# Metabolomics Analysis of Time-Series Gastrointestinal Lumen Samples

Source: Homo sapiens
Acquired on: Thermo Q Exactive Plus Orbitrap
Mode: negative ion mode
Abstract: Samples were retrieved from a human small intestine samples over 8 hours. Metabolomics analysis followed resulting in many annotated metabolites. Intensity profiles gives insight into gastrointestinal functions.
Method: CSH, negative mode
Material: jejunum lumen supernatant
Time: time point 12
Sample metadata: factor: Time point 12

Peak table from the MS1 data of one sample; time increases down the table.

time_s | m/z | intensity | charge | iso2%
58 | 621.3983 | 1.5e5 | - | -
58 | 204.9400 | 1.3e5 | - | -
59 | 237.8698 | 1.2e5 | - | -
59 | 213.0218 | 1.2e5 | - | -
59 | 212.1268 | 8.6e5 | - | -
59 | 271.1690 | 2.0e5 | - | -
59 | 214.0647 | 1.4e5 | - | -
59 | 234.8705 | 1.0e5 | - | -
60 | 211.2256 | 2.0e5 | - | -
60 | 415.2237 | 2.0e5 | - | -
60 | 634.3314 | 1.8e5 | - | -
60 | 377.0839 | 1.7e5 | - | -
60 | 140.9815 | 1.4e5 | - | -
60 | 145.0488 | 1.1e5 | - | -
60 | 552.3090 | 1.1e5 | - | -
60 | 539.3159 | 2.0e5 | - | -
61 | 528.2841 | 9.8e4 | - | -
61 | 339.1982 | 9.8e5 | 1 | 5
61 | 483.2707 | 5.4e5 | 1 | -
61 | 212.0478 | 1.6e5 | - | -
61 | 708.3478 | 1.3e5 | - | -
62 | 538.3126 | 5.5e5 | - | -
62 | 612.3280 | 4.0e5 | 1 | -
62 | 478.2916 | 2.4e5 | - | -
62 | 299.2577 | 2.2e5 | - | -
62 | 307.1931 | 1.2e5 | - | -
62 | 166.9820 | 1.2e5 | - | -
62 | 156.9958 | 1.8e5 | - | -
62 | 737.3940 | 8.9e5 | - | -
62 | 509.2859 | 3.8e5 | 1 | -
62 | 233.1534 | 3.5e5 | 1 | -
62 | 524.2762 | 2.9e5 | - | -
62 | 462.2668 | 1.3e5 | - | -
62 | 420.3583 | 1.1e5 | - | -
63 | 212.0580 | 6.5e5 | - | -
63 | 388.2508 | 3.1e5 | 1 | -
63 | 713.3493 | 3.1e5 | 1 | 40
63 | 456.3340 | 2.0e5 | 1 | -
63 | 298.2454 | 1.9e5 | - | -
63 | 315.1354 | 1.2e5 | - | -
63 | 549.2812 | 1.1e5 | - | -
63 | 677.3727 | 3.6e5 | 1 | -
63 | 528.3070 | 2.6e5 | 1 | -
63 | 480.3781 | 2.2e5 | 1 | -
63 | 304.2101 | 1.5e5 | - | -
63 | 501.2796 | 1.3e5 | - | -
63 | 466.3632 | 9.9e4 | - | -
64 | 588.3283 | 1.0e6 | 1 | -
64 | 144.5858 | 2.5e5 | - | -
64 | 684.3466 | 1.8e5 | 1 | -
64 | 585.3287 | 1.6e5 | - | -
64 | 150.5859 | 1.4e5 | - | -
64 | 578.0884 | 1.3e5 | - | -
64 | 157.0852 | 1.1e5 | - | -
64 | 443.2995 | 3.8e5 | 1 | -
64 | 738.3972 | 2.9e5 | 1 | -
64 | 135.0341 | 2.0e5 | - | -
64 | 1097.6744 | 1.7e5 | - | -
64 | 1121.6749 | 1.2e5 | 1 | -
64 | 294.1781 | 1.0e5 | - | -
65 | 214.0788 | 8.0e5 | - | -
65 | 500.2760 | 3.6e5 | - | -
65 | 561.3285 | 3.2e5 | 1 | -
65 | 137.0257 | 2.5e5 | - | -
65 | 554.2994 | 2.2e5 | - | -
65 | 171.1374 | 1.7e5 | - | -
65 | 144.5894 | 1.5e5 | - | -
65 | 573.3255 | 1.4e5 | - | -
65 | 333.2268 | 7.6e5 | 1 | -
65 | 504.3073 | 5.2e5 | 1 | -
65 | 476.2759 | 3.7e5 | 1 | -
65 | 580.3235 | 2.0e5 | 1 | -
65 | 431.2995 | 1.1e5 | - | -
66 | 215.0084 | 1.3e5 | - | -
66 | 447.2946 | 1.3e5 | - | -
67 | 114.9345 | 2.0e5 | - | -
67 | 212.0991 | 1.7e5 | - | -
67 | 415.3048 | 1.6e5 | - | -
67 | 227.1272 | 1.3e5 | - | -
67 | 381.2629 | 1.2e5 | - | -
67 | 358.1495 | 2.2e5 | - | -
67 | 299.2001 | 1.9e5 | - | -
67 | 286.9106 | 1.6e5 | - | -
67 | 171.0647 | 9.7e4 | - | -
67 | 158.9737 | 5.0e5 | - | -
67 | 221.1531 | 2.6e5 | - | -
67 | 279.2315 | 1.9e5 | - | -
67 | 141.9807 | 1.5e5 | - | -
67 | 178.9435 | 1.4e5 | - | -
67 | 288.9073 | 1.0e5 | - | -
68 | 213.1845 | 4.4e5 | 1 | -
68 | 469.2637 | 1.8e5 | - | -
68 | 393.2828 | 1.1e5 | - | -
68 | 429.2836 | 1.1e5 | - | -
68 | 184.0418 | 4.6e5 | - | -
68 | 155.0000 | 3.8e5 | - | -
68 | 166.0312 | 2.4e5 | - | -
68 | 526.3125 | 2.1e5 | - | -
68 | 377.0838 | 1.8e5 | - | -
68 | 214.0644 | 1.6e5 | - | -
68 | 187.0958 | 1.5e5 | - | -
68 | 148.1114 | 1.3e5 | - | -
69 | 212.0889 | 7.2e5 | - | -
69 | 331.2658 | 7.2e5 | 1 | -
69 | 137.0257 | 3.6e5 | - | -
69 | 250.1436 | 3.4e5 | - | -
69 | 677.3727 | 2.6e5 | - | -
69 | 713.3496 | 2.5e5 | - | -
69 | 738.3976 | 2.3e5 | - | -
69 | 566.3426 | 1.8e5 | - | -
69 | 212.0149 | 1.1e6 | - | -
69 | 464.2765 | 1.1e6 | 1 | -
69 | 275.2004 | 6.8e5 | 1 | -
69 | 628.3591 | 5.6e5 | 1 | -
69 | 565.3316 | 4.7e5 | - | -
69 | 504.3072 | 4.2e5 | - | -
69 | 423.2501 | 4.0e5 | - | -
69 | 211.1324 | 3.3e5 | - | -
69 | 617.4031 | 3.1e5 | 1 | -
69 | 561.3285 | 1.8e5 | - | -
69 | 661.3501 | 1.5e5 | - | -
69 | 448.3044 | 1.4e5 | - | -
69 | 405.2396 | 1.2e5 | - | -
69 | 511.3074 | 1.2e5 | - | -
69 | 1097.6736 | 1.1e5 | - | -
70 | 554.2991 | 2.9e5 | - | -
70 | 646.3310 | 1.7e5 | - | -
70 | 297.1844 | 1.6e5 | - | -
70 | 283.2628 | 2.1e5 | - | -
70 | 581.3523 | 1.8e5 | - | -
70 | 476.2760 | 9.1e5 | 1 | -
70 | 297.2420 | 9.0e5 | 1 | -
70 | 660.3470 | 3.7e5 | - | -
71 | 391.2238 | 9.4e5 | - | -
71 | 415.2236 | 1.2e5 | - | -
71 | 215.0807 | 9.8e4 | - | -
72 | 201.9479 | 1.9e5 | - | -
72 | 202.9441 | 6.0e5 | - | -
72 | 210.9303 | 5.5e5 | - | -
72 | 173.9558 | 4.9e5 | - | -
72 | 232.9779 | 4.6e5 | - | -
72 | 233.9228 | 2.1e5 | - | -
72 | 116.9268 | 1.6e5 | - | -
72 | 396.9289 | 1.1e5 | - | -
73 | 234.9194 | 3.1e5 | - | -
73 | 311.1672 | 1.9e5 | - | -
73 | 116.9707 | 1.2e5 | - | -
73 | 288.9075 | 2.2e5 | - | -
73 | 392.2271 | 2.0e5 | - | -
73 | 414.8855 | 1.3e5 | - | -
73 | 374.8930 | 1.2e5 | - | -
74 | 321.2091 | 2.4e5 | - | -
74 | 240.8692 | 1.5e5 | - | -
74 | 236.9149 | 1.4e5 | - | -
74 | 319.2262 | 1.3e5 | - | -
74 | 353.0865 | 1.2e5 | - | -
74 | 260.9156 | 1.1e5 | - | -
74 | 277.1795 | 1.0e5 | - | -
74 | 473.2804 | 5.4e5 | 1 | -
74 | 285.1847 | 3.3e5 | - | -
74 | 155.9452 | 3.2e5 | - | -
74 | 220.0187 | 1.5e5 | - | -
74 | 175.9516 | 1.1e5 | - | -
75 | 137.0257 | 4.0e5 | - | -
75 | 437.3479 | 1.9e5 | - | -
75 | 686.3624 | 1.5e5 | - | -
75 | 204.9400 | 1.2e5 | - | -
75 | 363.2195 | 1.2e5 | - | -
76 | 566.3440 | 5.5e5 | 1 | -
76 | 590.3441 | 3.9e5 | 1 | -
76 | 497.2863 | 3.7e5 | 1 | -
76 | 299.2002 | 1.8e5 | - | -
76 | 530.3227 | 1.0e5 | - | -
76 | 238.8690 | 9.9e4 | - | -
76 | 251.2004 | 9.0e5 | 1 | -
77 | 546.2792 | 1.9e5 | 1 | -
77 | 256.2349 | 1.6e5 | - | -
77 | 213.0207 | 1.5e5 | - | -
77 | 537.3286 | 1.1e5 | - | -
77 | 367.2422 | 1.0e6 | - | -
77 | 325.2158 | 7.1e5 | 1 | -
77 | 480.3071 | 3.3e5 | 1 | -
77 | 636.3473 | 2.7e5 | 1 | -
77 | 299.2579 | 1.5e5 | - | -
77 | 138.5859 | 1.1e5 | - | -
77 | 556.3243 | 1.0e5 | - | -
78 | 540.3283 | 8.7e5 | 1 | -
78 | 137.0257 | 4.1e5 | - | -
78 | 369.2389 | 3.7e5 | 1 | -
78 | 471.3457 | 2.9e5 | - | -
78 | 530.2992 | 2.1e5 | - | -
78 | 628.3596 | 2.1e5 | - | -
78 | 525.3228 | 2.1e5 | - | -
78 | 351.2195 | 1.8e5 | - | -
78 | 452.2760 | 1.7e5 | - | -
78 | 491.2369 | 1.4e5 | - | -
78 | 220.9549 | 1.0e5 | - | -
78 | 215.0030 | 2.5e5 | - | -
78 | 244.0632 | 2.7e5 | - | -
78 | 200.9483 | 2.1e5 | - | -
78 | 262.0197 | 1.6e5 | - | -
79 | 417.2394 | 3.1e5 | - | -
79 | 368.2452 | 2.6e5 | - | -
79 | 292.9445 | 1.7e5 | - | -
79 | 209.9330 | 1.2e5 | - | -
79 | 165.0391 | 1.2e5 | - | -
79 | 472.3492 | 1.2e5 | - | -
79 | 286.9106 | 4.8e5 | - | -
80 | 139.0053 | 3.3e5 | - | -
80 | 254.9596 | 2.1e5 | - | -
80 | 310.9008 | 1.9e5 | - | -
80 | 218.0049 | 1.5e5 | - | -
80 | 202.9858 | 1.5e5 | - | -
80 | 299.0047 | 1.2e5 | - | -
80 | 314.9263 | 2.5e5 | - | -
80 | 288.9075 | 2.1e5 | - | -
80 | 374.8930 | 1.6e5 | - | -
80 | 445.2192 | 1.0e5 | - | -
80 | 116.9707 | 9.7e4 | - | -
81 | 292.8901 | 2.6e5 | - | -
81 | 158.9738 | 6.1e5 | - | -
81 | 319.2260 | 2.7e5 | - | -
81 | 139.0053 | 2.2e5 | - | -
81 | 325.1827 | 1.7e5 | - | -
81 | 197.0470 | 1.0e5 | - | -
82 | 359.1741 | 2.8e5 | - | -
82 | 163.1111 | 2.4e5 | - | -
82 | 210.0581 | 1.8e5 | - | -
82 | 475.1802 | 9.7e5 | 1 | 18
82 | 337.1925 | 6.2e5 | - | -
82 | 381.2028 | 3.3e5 | - | -
82 | 445.2015 | 3.1e5 | - | -
82 | 473.1648 | 1.9e5 | - | -
82 | 339.1894 | 1.8e5 | - | -
82 | 302.1259 | 1.6e5 | - | -
82 | 395.1874 | 9.2e5 | 1 | 28
82 | 401.1941 | 7.5e5 | - | -
82 | 599.3177 | 6.5e5 | - | -
82 | 551.2969 | 5.8e5 | - | -
82 | 486.2659 | 4.9e5 | 1 | -
82 | 212.0547 | 3.2e5 | - | -
83 | 603.4392 | 9.5e5 | 1 | -
83 | 575.3411 | 7.7e5 | 1 | -
83 | 257.2262 | 7.0e5 | 1 | -
83 | 633.4893 | 4.2e5 | - | -
83 | 369.2024 | 3.4e5 | - | -
83 | 198.0578 | 2.3e5 | - | -
83 | 313.2161 | 2.2e5 | - | -
83 | 601.4239 | 1.0e5 | - | -
83 | 637.3504 | 2.6e5 | - | -
83 | 515.3201 | 1.1e5 | - | -
84 | 205.1582 | 1.1e6 | 1 | -
84 | 367.2241 | 4.8e5 | - | -
84 | 524.2969 | 1.0e6 | 1 | -
84 | 530.2994 | 4.6e5 | 1 | -
84 | 365.2284 | 1.2e5 | - | -
85 | 636.3471 | 1.1e6 | - | -
85 | 1545.0021 | 1.0e6 | 1 | 33
85 | 138.8366 | 8.4e5 | - | -
85 | 1035.6583 | 7.4e5 | 1 | -
85 | 138.8400 | 4.7e5 | - | -
85 | 116.6314 | 3.6e5 | - | -
85 | 135.0822 | 1.5e5 | - | -
85 | 557.9571 | 1.3e5 | - | -
85 | 550.7642 | 1.2e5 | - | -
85 | 139.0876 | 1.0e5 | - | -
85 | 344.2790 | 1.1e5 | - | -
85 | 556.3250 | 4.4e5 | - | -
85 | 304.2127 | 2.6e5 | - | -
86 | 1075.6898 | 6.0e5 | 1 | -
86 | 187.0959 | 1.0e6 | - | -
87 | 506.3225 | 3.0e5 | - | -
87 | 563.3435 | 2.0e5 | - | -
88 | 772.5466 | 9.4e5 | 1 | -
88 | 462.2664 | 4.6e5 | - | -
88 | 289.2158 | 3.0e5 | - | -
88 | 135.0341 | 2.7e5 | - | -
88 | 622.3308 | 2.4e5 | - | -
88 | 343.2245 | 2.0e5 | - | -
88 | 341.2284 | 1.9e5 | - | -
88 | 555.4397 | 9.4e5 | 1 | -
88 | 609.4891 | 4.7e5 | - | -
88 | 323.2212 | 2.3e5 | - | -
89 | 156.9957 | 2.1e5 | - | -
89 | 451.1805 | 8.8e5 | 1 | 20
89 | 377.1947 | 7.0e5 | 1 | -
89 | 137.0257 | 4.5e5 | - | -
89 | 623.4140 | 4.5e5 | - | -
89 | 421.2018 | 4.0e5 | - | -
89 | 345.2029 | 4.0e5 | - | -
89 | 577.4216 | 3.2e5 | - | -
89 | 585.3410 | 2.9e5 | 1 | -
89 | 280.2245 | 2.4e5 | - | -
89 | 116.9327 | 1.7e5 | - | -
89 | 489.2570 | 1.7e5 | - | -
89 | 199.1325 | 1.7e5 | - | -
89 | 331.2656 | 6.8e5 | - | -
89 | 277.1262 | 3.3e5 | - | -
89 | 335.1744 | 2.5e5 | - | -
89 | 313.1925 | 1.9e5 | - | -
89 | 215.0084 | 1.7e5 | - | -
90 | 178.9434 | 1.5e5 | - | -
90 | 435.2045 | 1.4e5 | - | -
90 | 240.8690 | 1.4e5 | - | -
90 | 323.1878 | 2.0e5 | - | -
90 | 441.2216 | 1.8e5 | - | -
90 | 288.9074 | 1.7e5 | - | -
90 | 200.9482 | 1.6e5 | - | -
90 | 116.9268 | 1.5e5 | - | -
90 | 202.9858 | 1.3e5 | - | -
90 | 199.1690 | 1.3e5 | - | -
91 | 208.9332 | 1.1e6 | - | -
91 | 551.2967 | 6.8e5 | 1 | -
91 | 575.3415 | 6.4e5 | 1 | -
91 | 309.2029 | 3.9e5 | - | -
91 | 210.9302 | 3.8e5 | - | -
91 | 286.9104 | 3.8e5 | - | -
91 | 325.1831 | 3.0e5 | - | -
91 | 311.1672 | 2.5e5 | - | -
91 | 282.2505 | 2.3e5 | - | -
91 | 314.9263 | 2.3e5 | - | -
91 | 469.2638 | 1.8e5 | - | -
91 | 393.2830 | 1.7e5 | - | -
91 | 361.1978 | 1.3e5 | - | -
91 | 568.3587 | 1.3e5 | - | -
91 | 445.2196 | 1.3e5 | - | -
91 | 232.9232 | 8.3e5 | - | -
91 | 157.1217 | 7.2e5 | - | -
91 | 187.0959 | 4.3e5 | - | -
91 | 142.9772 | 4.2e5 | - | -
91 | 173.9558 | 3.9e5 | - | -
91 | 202.9441 | 3.1e5 | - | -
91 | 215.0031 | 3.0e5 | - | -
91 | 232.9781 | 3.0e5 | - | -
91 | 484.3620 | 2.7e5 | - | -
91 | 212.9264 | 2.7e5 | - | -
91 | 234.9194 | 2.4e5 | - | -
91 | 254.9597 | 2.2e5 | - | -
91 | 156.9418 | 2.1e5 | - | -
91 | 236.9150 | 1.9e5 | - | -
91 | 144.9728 | 1.7e5 | - | -
91 | 262.0198 | 1.4e5 | - | -
91 | 292.9444 | 1.4e5 | - | -
91 | 292.8898 | 1.4e5 | - | -
91 | 140.9814 | 1.0e5 | - | -
92 | 174.9522 | 7.2e5 | - | -
92 | 253.2161 | 3.2e5 | - | -
92 | 155.9452 | 3.1e5 | - | -
92 | 123.9002 | 1.6e5 | - | -
92 | 184.0418 | 3.3e5 | - | -
92 | 124.9666 | 2.3e5 | - | -
92 | 233.9227 | 1.2e5 | - | -
92 | 118.0281 | 1.1e5 | - | -
93 | 139.0053 | 4.1e5 | - | -
93 | 428.3150 | 2.3e5 | - | -
93 | 157.0853 | 1.9e5 | - | -
93 | 648.3463 | 1.9e5 | - | -
93 | 511.3016 | 1.7e5 | - | -
93 | 332.2690 | 1.4e5 | - | -
93 | 220.0187 | 1.2e5 | - | -
93 | 487.1804 | 2.3e5 | - | -
93 | 148.1114 | 1.8e5 | - | -
93 | 213.0211 | 1.6e5 | - | -
93 | 327.2882 | 1.5e5 | - | -
93 | 197.0470 | 1.3e5 | - | -
93 | 141.9807 | 1.0e5 | - | -
93 | 265.2160 | 9.7e5 | 1 | -
93 | 409.2032 | 9.2e5 | 1 | 24
93 | 218.0050 | 1.1e5 | - | -
94 | 212.1327 | 1.1e6 | - | -
94 | 325.2734 | 5.4e5 | 3 | -
94 | 662.3622 | 5.3e5 | 1 | -
94 | 563.3438 | 4.2e5 | - | -
94 | 377.2709 | 4.0e5 | - | -
94 | 145.0898 | 3.4e5 | - | -
94 | 556.3150 | 2.6e5 | - | -
94 | 1101.7055 | 2.4e5 | - | -
94 | 256.2349 | 1.5e5 | - | -
94 | 506.3226 | 8.6e5 | 1 | -
94 | 471.2169 | 3.7e5 | - | -
94 | 145.0932 | 1.6e5 | - | -
94 | 463.3262 | 1.5e5 | - | -
95 | 328.8682 | 3.4e5 | - | -
95 | 304.2115 | 2.6e5 | - | -
95 | 211.2256 | 2.4e5 | - | -
95 | 191.1788 | 2.2e5 | - | -
95 | 114.9345 | 1.9e5 | - | -
95 | 582.3399 | 1.6e5 | - | -
95 | 435.2730 | 1.3e5 | - | -
95 | 659.5052 | 8.2e5 | 1 | -
95 | 848.5774 | 6.8e5 | 1 | -
96 | 512.2814 | 7.4e5 | 1 | -
96 | 393.2399 | 4.7e5 | - | -
96 | 328.3462 | 3.7e5 | - | -
96 | 212.0988 | 2.6e5 | - | -
96 | 391.2447 | 1.3e5 | - | -
96 | 213.1358 | 1.2e5 | - | -
96 | 395.2184 | 9.7e5 | 1 | -
96 | 679.4914 | 6.2e5 | 1 | -
96 | 606.3753 | 5.0e5 | - | -
